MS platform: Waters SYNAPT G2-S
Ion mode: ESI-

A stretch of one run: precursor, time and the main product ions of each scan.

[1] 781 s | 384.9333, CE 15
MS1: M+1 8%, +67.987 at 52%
[
112.9867/52
113.0412/62
113.0611/81
162.9754/84
190.9961/100
250.0906/69
322.1900/44
331.0904/47
]

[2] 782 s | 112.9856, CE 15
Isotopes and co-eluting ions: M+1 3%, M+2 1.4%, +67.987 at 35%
[
53.5254/31
59.3207/34
59.4420/31
61.7171/100
69.4797/56
73.8269/96
85.3784/37
90.6255/37
90.9423/81
99.9245/77
101.3005/75
102.3923/42
105.7446/100
106.4566/60
]

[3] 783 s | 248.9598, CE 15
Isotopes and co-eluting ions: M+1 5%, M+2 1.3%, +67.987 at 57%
[
83.0122/33
110.0249/52
111.0092/100
112.9855/49
112.9986/36
205.0846/57
220.1442/40
231.9712/42
234.1076/49
]

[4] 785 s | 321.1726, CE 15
[
107.0524/43
111.0822/37
128.0244/58
142.9559/39
157.0536/66
173.0137/28
180.9988/32
183.0108/36
194.9910/32
203.1929/62
209.9923/28
213.0169/43
239.1591/36
321.1724/100
]

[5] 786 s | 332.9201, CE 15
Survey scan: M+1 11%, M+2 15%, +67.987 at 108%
[
85.0300/75
112.9871/100
148.0427/44
222.0387/57
289.7356/32
294.1352/32
313.1638/34
]

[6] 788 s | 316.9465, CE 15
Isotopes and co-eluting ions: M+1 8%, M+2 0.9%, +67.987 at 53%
[
112.9215/70
114.9905/100
167.0358/93
172.9987/50
233.8613/67
241.0140/87
289.9585/63
]

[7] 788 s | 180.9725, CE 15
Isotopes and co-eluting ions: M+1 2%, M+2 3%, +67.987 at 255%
[
50.7826/56
110.0270/100
120.0516/56
141.0230/67
]

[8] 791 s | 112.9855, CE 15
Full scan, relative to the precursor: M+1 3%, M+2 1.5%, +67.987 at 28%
[
53.9120/44
87.0860/43
92.8880/33
93.9428/52
100.0649/50
101.8902/100
]

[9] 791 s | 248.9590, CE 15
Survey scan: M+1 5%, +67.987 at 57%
[
76.6698/89
121.0295/100
147.0652/79
]

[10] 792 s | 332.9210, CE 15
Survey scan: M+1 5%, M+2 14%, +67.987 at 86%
[
112.9841/83
116.0745/52
133.0255/76
248.1316/55
265.1444/100
]

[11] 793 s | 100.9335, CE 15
[
76.6801/100
93.2534/56
]

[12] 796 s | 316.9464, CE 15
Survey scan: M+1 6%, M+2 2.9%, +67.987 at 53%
[
112.9873/100
138.9151/13
141.9304/19
155.0303/12
185.0828/12
]

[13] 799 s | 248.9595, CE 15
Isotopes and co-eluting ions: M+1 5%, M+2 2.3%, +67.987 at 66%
[
52.9710/42
54.8972/21
67.0194/37
84.8997/53
86.0614/30
91.0368/26
97.9401/21
99.0782/21
112.8623/19
126.8858/22
132.1545/25
132.8318/32
134.9560/38
144.8494/36
163.0085/21
165.8169/58
171.7936/36
172.9997/26
173.0426/29
182.0054/23
182.2072/44
194.0900/26
194.8324/23
209.2596/100
211.0715/75
225.2316/60
232.9925/49
233.1557/27
236.2764/67
237.0626/33
239.9878/34
]

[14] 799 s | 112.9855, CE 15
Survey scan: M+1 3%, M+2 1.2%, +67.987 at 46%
[
59.3022/100
99.9276/19
]

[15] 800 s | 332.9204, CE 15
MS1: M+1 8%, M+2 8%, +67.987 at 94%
[
95.9775/23
96.9568/19
96.9629/43
112.9862/100
155.0727/23
167.1067/20
169.8683/19
181.0483/27
207.1010/11
212.9877/23
]

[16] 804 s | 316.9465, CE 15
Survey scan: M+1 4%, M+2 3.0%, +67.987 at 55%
[
112.9861/100
130.0432/12
140.0250/11
170.0591/14
192.0507/16
205.1597/23
207.0670/13
221.9515/14
276.1269/13
278.0360/16
283.8143/21
285.1178/13
]

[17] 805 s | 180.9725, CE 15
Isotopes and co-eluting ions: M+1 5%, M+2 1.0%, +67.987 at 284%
[
115.0116/53
144.8970/68
164.0378/100
]

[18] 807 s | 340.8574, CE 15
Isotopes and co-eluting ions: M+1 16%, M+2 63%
[
88.9329/5
90.9390/4
102.9336/100
102.9493/14
103.9389/4
104.9292/40
106.9261/9
109.1143/6
116.8792/8
118.8739/13
118.8942/31
119.9263/11
120.8905/38
121.8878/4
132.9076/5
146.9055/9
146.9231/9
146.9267/8
146.9384/7
148.8981/7
162.8651/8
164.8809/10
192.8388/7
206.8746/7
210.8511/5
228.2117/6
239.0836/6
252.8366/7
318.3813/13
]

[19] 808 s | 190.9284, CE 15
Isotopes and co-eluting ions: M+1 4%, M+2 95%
[
81.9540/55
131.0369/29
141.9050/29
150.9134/100
170.8569/37
176.8957/27
]

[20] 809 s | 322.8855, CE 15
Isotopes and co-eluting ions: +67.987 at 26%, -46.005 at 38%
[
76.0838/11
86.9747/21
96.9598/15
102.9342/19
103.9740/28
104.9256/12
104.9303/12
105.9292/12
116.9338/11
127.8845/15
130.9663/86
134.9583/15
142.8672/12
146.9595/11
146.9647/14
156.1671/11
156.8577/24
167.8603/21
169.8618/45
170.1473/15
171.8760/54
173.8717/16
174.9517/17
174.9574/100
175.8833/12
183.0104/39
183.0172/20
184.0210/10
185.8714/17
195.0133/25
198.0271/17
204.8937/20
211.0445/13
216.0651/22
217.8861/21
282.0235/14
]

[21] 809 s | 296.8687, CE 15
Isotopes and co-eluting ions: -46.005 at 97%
[
83.9321/29
95.9515/85
96.9389/35
96.9608/47
97.9471/29
99.9538/53
109.9347/27
112.9993/100
118.9879/35
129.9364/49
130.9624/35
138.9284/42
140.9479/49
141.9364/27
142.9456/44
144.9836/80
147.8875/31
150.0365/75
152.9019/36
153.9802/36
161.8458/33
163.8978/36
164.8703/62
178.9312/25
183.0114/76
183.0173/66
184.0210/45
190.8747/47
200.0133/31
291.8028/44
]

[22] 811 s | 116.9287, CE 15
[
69.7889/4
97.5191/8
99.9267/100
100.9248/10
116.9281/13
]

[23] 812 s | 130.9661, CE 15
[
90.3165/100
114.0246/75
]

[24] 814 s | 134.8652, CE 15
[
99.9247/100
100.0337/17
117.8505/27
118.1011/18
]

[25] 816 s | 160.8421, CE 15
[
96.9615/85
141.8680/38
160.8447/100
]

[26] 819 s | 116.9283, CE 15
[
99.9264/100
101.9270/14
101.9884/14
116.9268/29
]

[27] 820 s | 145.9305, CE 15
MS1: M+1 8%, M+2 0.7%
[
69.9201/100
95.0180/59
]

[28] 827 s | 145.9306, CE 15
[
56.6145/98
60.8083/100
67.1074/42
70.2672/31
103.2662/40
129.2851/40
130.5744/51
132.3197/89
]

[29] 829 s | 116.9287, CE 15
[
99.9250/100
116.9296/52
]

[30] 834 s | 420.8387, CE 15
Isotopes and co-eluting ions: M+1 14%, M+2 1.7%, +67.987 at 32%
[
89.0230/11
102.9445/13
102.9484/32
116.9292/20
130.8891/65
146.9390/7
148.9010/8
149.9088/23
151.9241/24
153.9182/7
164.9332/18
166.9117/25
174.8810/50
175.8808/10
183.8647/9
195.9159/23
203.8497/8
204.8341/11
206.8514/100
218.8485/11
218.8648/14
222.8386/8
222.8435/19
224.8335/7
224.8634/8
241.1153/8
241.8654/8
250.8385/63
262.8578/25
291.8007/15
292.8005/12
294.8260/12
342.8458/7
376.8221/9
385.7937/8
392.0696/8
]

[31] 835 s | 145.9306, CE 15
[
52.6735/83
69.1549/63
76.9791/96
89.4102/92
91.7163/100
]

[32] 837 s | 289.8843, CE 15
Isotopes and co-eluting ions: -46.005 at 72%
[
52.0051/22
127.9543/34
130.9648/72
140.8734/42
147.8919/75
147.8957/22
155.9488/22
171.9479/28
207.8584/55
208.8662/78
209.8659/22
209.8740/100
210.8581/25
222.0327/54
227.8525/39
227.8641/30
245.8615/71
245.8698/29
274.8802/49
]

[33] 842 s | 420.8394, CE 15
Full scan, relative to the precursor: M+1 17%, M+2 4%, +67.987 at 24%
[
100.9336/17
102.9471/35
103.1263/17
124.9636/17
128.8768/14
130.8887/51
131.8986/34
146.9381/29
149.9037/18
150.9131/16
151.9240/12
152.9240/10
153.9172/11
172.8618/17
174.8783/100
195.9129/20
204.8335/38
204.8560/33
206.8498/35
206.8822/14
218.8644/23
218.9078/9
222.8446/10
228.8250/10
237.9047/13
239.8942/16
239.9008/21
245.8759/11
250.8380/32
250.8455/18
262.8584/11
270.8646/12
283.8121/23
287.8478/18
353.8523/20
375.3887/10
]

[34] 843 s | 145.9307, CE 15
[
93.0359/49
102.1437/71
104.4073/60
119.5104/100
125.4653/40
127.7481/33
]

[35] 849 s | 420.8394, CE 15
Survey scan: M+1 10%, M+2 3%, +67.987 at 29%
[
102.9487/23
128.8728/35
130.8901/34
146.9357/22
146.9404/21
149.9068/100
150.9053/20
151.9224/45
173.8642/15
174.8797/72
174.9566/45
178.8739/17
195.9127/57
204.8560/18
206.8491/31
217.1538/16
217.8852/15
218.8671/24
219.8665/18
220.8323/21
239.9028/32
241.0942/19
248.8442/45
249.8417/22
250.8414/74
262.8582/30
263.8552/21
263.8888/31
268.8303/31
293.8403/15
294.8292/42
323.8153/24
354.7883/27
356.8185/15
366.9576/20
404.4897/15
]

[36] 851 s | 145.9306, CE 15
[
60.2141/100
99.9542/71
122.7421/43
]

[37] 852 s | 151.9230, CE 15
[
132.8975/100
]

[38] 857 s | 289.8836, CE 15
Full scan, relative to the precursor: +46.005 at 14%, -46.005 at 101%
[
111.9622/21
116.9247/49
127.9203/31
148.8983/47
155.9513/25
165.1987/38
165.9022/56
174.9561/24
178.9324/25
200.9443/21
203.8591/28
207.8552/29
208.8587/21
208.8681/42
209.8741/62
210.8539/39
225.8703/25
226.8804/26
227.8591/49
227.8830/32
229.8816/39
245.8946/21
246.8569/100
]

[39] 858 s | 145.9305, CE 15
[
57.8001/100
84.4291/54
120.4032/54
]

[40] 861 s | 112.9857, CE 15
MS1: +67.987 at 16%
[
97.9318/100
]
